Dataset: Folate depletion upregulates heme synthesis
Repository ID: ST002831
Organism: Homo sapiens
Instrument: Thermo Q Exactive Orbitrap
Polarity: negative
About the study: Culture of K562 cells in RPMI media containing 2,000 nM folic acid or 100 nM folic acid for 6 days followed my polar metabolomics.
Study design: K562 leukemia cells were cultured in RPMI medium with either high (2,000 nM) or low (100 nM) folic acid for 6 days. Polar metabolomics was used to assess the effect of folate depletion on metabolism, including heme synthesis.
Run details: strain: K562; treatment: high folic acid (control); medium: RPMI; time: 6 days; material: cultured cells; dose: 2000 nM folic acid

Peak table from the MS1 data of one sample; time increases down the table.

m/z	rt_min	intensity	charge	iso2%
395.073	2.04	1.2e5	-	-
151.040	2.04	9.6e4	-	-
339.036	2.04	9.1e4	-	-
439.099	2.04	8.7e4	-	-
335.088	2.04	8.1e4	-	-
340.067	2.06	4.9e5	-	-
271.009	2.06	3.3e5	-	-
340.031	2.06	1.8e5	-	-
324.036	2.06	1.7e5	-	-
378.104	2.06	1.0e5	-	-
345.046	2.07	7.1e5	1	-
245.030	2.07	7.0e5	1	-
296.077	2.07	5.6e5	-	-
257.066	2.07	5.0e5	-	-
211.025	2.07	5.0e5	-	-
292.046	2.07	3.4e5	-	-
257.103	2.07	2.9e5	-	-
252.015	2.07	2.6e5	-	-
252.051	2.07	2.4e5	-	-
230.067	2.07	2.4e5	-	-
414.104	2.07	2.0e5	-	-
400.089	2.07	1.9e5	-	-
250.035	2.07	1.8e5	-	-
229.134	2.07	1.5e5	-	-
442.099	2.07	1.4e5	-	-
269.066	2.07	1.3e5	-	-
283.009	2.07	1.2e5	-	-
322.057	2.07	1.2e5	-	-
234.040	2.07	1.0e5	-	-
418.100	2.07	1.0e5	-	-
357.046	2.07	1.0e5	-	-
446.094	2.07	9.0e4	-	-
365.063	2.07	8.3e4	-	-
346.078	2.09	3.9e5	-	-
357.066	2.09	8.3e4	-	-
89.024	2.11	7.6e5	-	-
72.993	2.11	6.4e5	-	-
276.072	2.11	2.8e5	-	-
314.088	2.11	2.6e5	-	-
197.045	2.11	2.4e5	-	-
342.083	2.11	2.2e5	-	-
330.046	2.11	2.2e5	-	-
224.020	2.11	2.1e5	-	-
220.025	2.11	1.7e5	-	-
237.040	2.11	1.7e5	-	-
199.061	2.11	1.5e5	-	-
412.088	2.11	1.4e5	-	-
438.067	2.11	1.2e5	-	-
266.066	2.11	1.1e5	-	-
402.068	2.11	1.1e5	-	-
279.062	2.13	3.7e5	-	-
316.103	2.13	2.5e5	-	-
281.030	2.13	1.8e5	-	-
473.093	2.13	8.3e4	-	-
129.092	2.14	8.4e5	-	-
356.099	2.14	7.1e5	1	-
277.056	2.14	6.7e5	1	-
332.062	2.14	6.6e5	-	-
280.046	2.14	4.7e5	-	-
251.067	2.14	3.6e5	-	-
223.024	2.14	2.5e5	-	-
342.046	2.14	2.1e5	-	-
172.061	2.14	2.0e5	-	-
231.050	2.14	2.0e5	-	-
369.083	2.14	2.0e5	-	-
264.015	2.14	1.8e5	-	-
414.068	2.14	1.6e5	-	-
110.025	2.14	1.5e5	-	-
365.099	2.14	1.5e5	-	-
229.049	2.14	1.5e5	-	-
409.089	2.14	1.1e5	-	-
265.083	2.14	1.0e5	-	-
328.104	2.14	9.8e4	-	-
229.071	2.14	9.8e4	-	-
320.061	2.14	9.1e4	-	-
297.036	2.14	8.5e4	-	-
352.067	2.16	3.7e5	-	-
355.078	2.16	1.9e5	-	-
283.057	2.16	1.6e5	-	-
213.004	2.18	8.4e5	-	-
327.072	2.18	6.4e5	1	-
188.056	2.18	6.2e5	-	-
224.056	2.18	6.1e5	-	-
187.007	2.18	5.8e5	-	-
140.035	2.18	5.7e5	-	-
323.088	2.18	5.4e5	1	-
126.020	2.18	4.7e5	-	-
197.057	2.18	3.8e5	-	-
182.009	2.18	3.4e5	-	-
228.160	2.18	3.2e5	-	-
338.052	2.18	2.8e5	-	-
194.046	2.18	2.7e5	-	-
404.083	2.18	2.5e5	-	-
346.041	2.18	2.3e5	-	-
215.110	2.18	2.2e5	-	-
302.088	2.18	2.0e5	-	-
184.061	2.18	1.7e5	-	-
390.067	2.18	1.7e5	-	-
170.009	2.18	1.6e5	-	-
208.025	2.18	1.6e5	-	-
